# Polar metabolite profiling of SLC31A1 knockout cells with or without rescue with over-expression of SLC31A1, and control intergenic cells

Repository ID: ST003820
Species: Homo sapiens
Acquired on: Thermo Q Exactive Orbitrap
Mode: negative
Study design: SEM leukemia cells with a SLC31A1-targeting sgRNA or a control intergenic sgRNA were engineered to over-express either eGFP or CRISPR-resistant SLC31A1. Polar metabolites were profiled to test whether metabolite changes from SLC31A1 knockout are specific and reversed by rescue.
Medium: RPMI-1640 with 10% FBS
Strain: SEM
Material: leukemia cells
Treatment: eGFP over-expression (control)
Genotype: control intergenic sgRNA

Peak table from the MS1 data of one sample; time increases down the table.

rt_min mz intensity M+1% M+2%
10.53 76.970 4.3e6 - -
10.53 111.009 4.1e6 6 -
10.53 80.965 3.0e6 - -
10.53 99.009 2.2e6 - -
10.53 96.978 1.6e6 - -
10.53 85.030 1.3e6 - -
10.53 83.014 8.2e5 - -
10.56 422.027 3.8e6 - -
10.56 228.997 1.5e6 5 -
10.56 437.019 8.5e5 14 -
10.56 310.989 7.0e5 - -
10.67 244.940 2.0e6 - -
10.67 306.940 1.3e6 - -
10.67 297.912 6.7e5 - -
10.67 127.004 5.9e5 - -
10.70 105.019 4.6e6 - -
10.70 381.049 9.3e5 - -
10.70 257.982 6.1e5 - -
10.70 232.925 5.9e5 - -
10.78 377.017 3.5e6 12 2
10.78 129.019 2.5e6 - -
10.78 395.028 2.3e6 13 3
10.78 276.930 2.3e6 - -
10.78 145.014 1.5e6 - -
10.78 103.004 1.5e6 - -
10.78 96.977 9.8e5 - -
10.78 376.021 7.7e5 - -
10.83 80.965 3.0e6 - -
10.83 276.929 3.0e6 - -
10.83 134.018 2.4e6 - -
10.83 419.928 1.1e6 - -
10.83 426.938 1.0e6 - -
10.83 355.016 8.0e5 12 -
10.86 376.999 6.0e5 14 -
10.88 168.991 2.3e6 - -
10.88 291.017 2.2e6 7 -
10.88 247.027 1.7e6 7 -
10.88 333.060 1.5e6 5 -
10.88 198.986 1.2e6 - -
10.88 347.002 9.3e5 - -
10.88 219.032 8.8e5 - -
10.88 280.978 8.7e5 - -
10.88 232.925 7.8e5 - -
10.88 255.233 7.8e5 - -
10.88 257.982 7.7e5 15 -
10.88 290.020 6.7e5 - -
10.88 203.001 6.4e5 - -
10.88 365.017 5.9e5 - -
10.90 349.022 4.0e6 11 3
10.90 392.017 3.6e6 - -
10.90 348.026 9.7e5 - -
10.90 396.972 9.2e5 - -
10.91 161.046 2.9e6 7 -
10.91 275.022 2.2e6 7 -
10.91 276.929 2.0e6 - -
10.91 71.014 8.1e5 - -
10.91 426.938 7.1e5 - -
10.94 364.057 1.8e6 - -
10.94 395.064 6.2e5 - -
10.94 125.024 5.6e5 - -
10.97 170.994 2.9e6 - -
10.97 276.929 1.4e6 - -
10.98 375.938 5.9e5 - -
11.05 276.930 1.9e6 - -
11.05 419.928 7.9e5 - -
11.07 349.023 2.8e6 - -
11.07 335.043 6.8e5 - -
11.07 75.009 3.9e6 - -
11.07 106.996 3.4e6 - -
11.07 426.023 2.5e6 13 5
11.07 76.970 1.9e6 - -
11.07 237.025 1.9e6 10 -
11.07 545.970 1.4e6 - -
11.07 161.009 1.4e6 - -
11.07 134.047 1.4e6 - -
11.07 426.938 1.3e6 15 12
11.07 119.035 1.0e6 - -
11.07 264.474 1.0e6 - -
11.07 516.974 9.9e5 46 -
11.07 78.959 9.3e5 - -
11.07 275.014 8.7e5 - -
11.07 347.007 7.5e5 11 -
11.07 293.176 6.3e5 18 -
11.07 449.939 6.3e5 26 -
11.07 98.025 6.2e5 - -
11.07 392.904 6.0e5 18 12
11.13 106.041 1.5e6 - -
11.13 107.036 5.7e5 - -
11.15 255.233 9.8e5 21 -
11.18 191.020 1.6e6 - -
11.20 377.017 2.3e6 13 3
11.20 306.940 1.6e6 - -
11.20 379.033 1.6e6 - -
11.20 306.986 1.4e6 - -
11.20 351.038 1.2e6 - -
11.20 426.937 1.0e6 - -
11.20 479.950 9.3e5 23 -
11.20 456.993 8.4e5 23 -
11.20 407.028 8.0e5 11 -
11.20 310.989 7.7e5 - -
11.20 307.048 6.8e5 10 -
11.20 376.021 5.9e5 - -
11.20 321.027 5.6e5 13 -
11.21 402.996 1.2e6 - -
11.21 437.019 1.2e6 13 -
11.21 228.997 7.9e5 - -
11.21 293.176 6.0e5 - -
11.25 426.937 1.2e6 - -
11.25 362.993 6.9e5 - -
11.32 136.033 3.9e6 - -
11.32 505.989 3.1e6 - -
11.32 565.049 2.8e6 - -
11.32 123.999 2.7e6 - -
11.32 276.929 2.7e6 - -
11.32 261.949 2.7e6 - -
11.32 306.985 2.5e6 - -
11.32 297.912 2.4e6 - -
11.32 351.038 2.0e6 10 -
11.32 155.993 1.9e6 - -
11.32 426.937 1.8e6 - -
11.32 379.033 1.8e6 - -
11.32 363.002 1.8e6 - -
11.32 116.929 1.6e6 - -
11.32 479.949 1.5e6 - -
11.32 321.027 1.4e6 - -
11.32 275.013 1.3e6 - -
11.32 362.993 9.9e5 - -
11.32 456.993 9.8e5 - -
11.32 172.955 8.7e5 - -
11.32 134.895 8.6e5 - -
11.32 377.017 8.4e5 - -
11.32 437.019 7.5e5 - -
11.32 349.022 7.1e5 - -
11.32 135.025 7.0e5 - -
11.32 279.053 6.8e5 - -
11.32 303.083 6.3e5 - -
11.32 125.007 6.2e5 - -
11.32 239.004 6.0e5 - -
11.32 108.004 5.9e5 - -
11.37 228.997 6.9e5 - -
11.40 163.025 4.6e6 7 -
11.40 80.965 2.9e6 - -
11.40 75.009 2.8e6 - -
11.40 392.016 2.3e6 - -
11.40 276.929 1.9e6 14 -
11.40 177.004 1.2e6 - -
11.40 175.036 7.9e5 - -
11.40 166.015 7.6e5 - -
11.40 87.009 6.2e5 - -
11.40 289.937 6.0e5 - -
11.48 306.940 2.6e6 11 3
11.48 172.958 1.8e6 - -
11.48 303.084 1.5e6 11 -
11.48 306.986 1.4e6 11 -
11.48 297.912 1.3e6 12 1
11.48 194.906 1.1e6 - -
11.48 275.014 8.5e5 17 -
11.48 426.937 8.5e5 - -
11.48 351.038 7.7e5 - -
11.48 285.073 6.7e5 9 -
11.48 362.993 6.4e5 20 -
11.50 241.012 6.4e5 9 -
11.59 361.874 1.0e6 17 10
11.59 275.014 1.0e6 - -
11.59 351.038 8.0e5 - -
11.59 453.034 6.6e5 - -
11.59 407.028 6.2e5 12 -
11.59 232.925 5.6e5 - -
11.61 237.025 3.8e6 9 3
11.61 207.015 3.3e6 7 -
11.61 75.009 1.9e6 - -
11.61 95.980 1.4e6 - -
11.61 191.020 1.0e6 - -
11.61 163.025 5.9e5 - -
11.64 138.020 2.2e6 8 -
11.67 106.996 4.4e6 6 -
11.67 306.940 4.0e6 - -
11.67 334.011 2.9e6 - -
11.67 306.986 2.7e6 11 7
11.67 123.999 2.5e6 - -
11.67 297.912 2.4e6 12 6
11.67 246.990 2.3e6 7 -
11.67 172.958 2.2e6 - -
11.67 426.938 1.5e6 19 13
11.67 263.022 1.1e6 9 -
11.67 154.947 1.0e6 - -
11.67 391.933 9.6e5 19 -
11.67 303.917 9.5e5 13 -
11.67 494.891 9.0e5 22 8
11.67 300.950 8.0e5 10 10
11.67 178.983 6.9e5 - -
11.67 134.047 6.5e5 - -
11.67 108.004 6.5e5 - -
11.67 245.994 5.9e5 - -
11.67 277.001 5.8e5 7 -
11.70 76.970 3.4e6 - -
11.70 136.040 7.5e5 8 -
11.70 166.015 7.5e5 - -
11.72 80.965 2.1e6 - -
11.72 116.929 1.2e6 - -
